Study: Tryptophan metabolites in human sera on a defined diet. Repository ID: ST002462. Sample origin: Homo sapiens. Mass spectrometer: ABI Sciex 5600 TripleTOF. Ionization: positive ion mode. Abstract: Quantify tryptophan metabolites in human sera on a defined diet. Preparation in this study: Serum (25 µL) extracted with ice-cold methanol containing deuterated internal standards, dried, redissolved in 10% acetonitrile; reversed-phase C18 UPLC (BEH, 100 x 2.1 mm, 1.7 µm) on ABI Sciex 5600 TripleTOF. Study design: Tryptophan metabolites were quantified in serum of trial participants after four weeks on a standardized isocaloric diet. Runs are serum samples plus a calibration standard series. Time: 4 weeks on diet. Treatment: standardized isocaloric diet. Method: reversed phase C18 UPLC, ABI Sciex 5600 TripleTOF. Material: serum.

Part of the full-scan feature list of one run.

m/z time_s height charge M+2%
304.218 380 4.3e2 - -
100.964 380 4.2e2 - -
371.144 380 4.0e2 1 -
225.281 380 3.5e2 - -
215.045 380 3.4e2 - -
143.971 380 3.2e2 - -
351.346 380 2.6e2 - -
98.990 380 2.6e2 - -
235.118 380 2.6e2 - -
207.123 380 2.6e2 - -
113.069 380 2.3e2 - -
143.047 380 2.2e2 - -
253.206 380 2.2e2 - -
221.138 380 2.2e2 - -
56.968 380 2.2e2 - -
355.146 380 2.1e2 - -
145.061 380 2.0e2 - -
121.111 380 1.9e2 - -
243.045 380 1.8e2 - -
237.197 380 1.7e2 - -
195.121 380 1.7e2 - -
326.291 380 1.7e2 - -
142.099 380 1.6e2 - -
97.963 380 1.5e2 - -
239.261 380 1.5e2 - -
367.342 380 1.4e2 - -
107.959 380 1.4e2 - -
144.078 380 1.2e2 - -
111.053 380 1.2e2 - -
237.137 380 1.2e2 - -
135.056 380 1.1e2 - -
127.087 380 1.1e2 - -
182.980 380 1.0e2 - -
305.190 380 9.8e1 - -
150.141 380 9.2e1 - -
116.080 380 8.1e1 - -
83.055 380 6.0e1 - -
91.511 380 5.4e1 - -
152.030 382 1.5e2 - -
185.112 382 5.2e1 - -
146.073 384 2.2e2 - -
221.100 384 1.4e2 - -
135.092 384 1.4e2 - -
336.166 384 1.2e2 - -
130.076 387 5.1e2 - -
327.115 387 3.5e2 - -
281.227 387 2.0e2 - -
132.113 389 7.4e1 - -
153.105 391 2.6e2 - -
166.103 391 1.8e2 - -
120.090 391 7.4e1 - -
168.082 391 6.6e1 - -
223.155 391 6.3e1 - -
177.070 391 4.9e1 - -
195.085 391 4.7e1 - -
207.158 391 4.0e1 - -
171.013 393 4.9e2 - -
87.050 393 4.8e2 - -
265.134 393 1.4e2 - -
141.002 393 1.2e2 - -
155.017 393 8.4e1 - -
227.150 396 4.4e2 - -
317.190 396 1.3e2 - -
236.192 398 5.3e2 - -
313.179 398 4.3e2 - -
125.106 398 4.0e2 - -
149.073 398 3.5e2 - -
205.106 398 3.5e2 - -
193.103 398 2.9e2 - -
372.140 398 2.8e2 - -
341.134 398 2.7e2 - -
279.187 398 2.1e2 - -
241.279 398 2.0e2 - -
99.976 398 2.0e2 - -
239.152 398 1.9e2 - -
161.027 398 1.9e2 - -
251.152 398 1.9e2 - -
225.134 398 1.8e2 - -
213.169 398 1.5e2 - -
158.018 398 1.5e2 - -
175.993 398 1.5e2 - -
163.090 398 1.4e2 - -
172.993 398 1.4e2 - -
193.142 398 1.4e2 - -
143.120 398 1.3e2 - -
228.153 398 1.3e2 - -
269.162 398 1.2e2 - -
101.949 398 1.2e2 - -
311.180 398 1.2e2 - -
251.112 398 1.2e2 - -
102.021 398 1.1e2 - -
262.887 398 1.1e2 - -
199.125 398 1.1e2 - -
138.066 398 1.0e2 - -
195.141 398 1.0e2 - -
208.152 398 8.6e1 - -
170.135 398 8.3e1 - -
136.124 398 7.9e1 - -
104.079 398 7.6e1 - -
178.140 398 7.5e1 - -
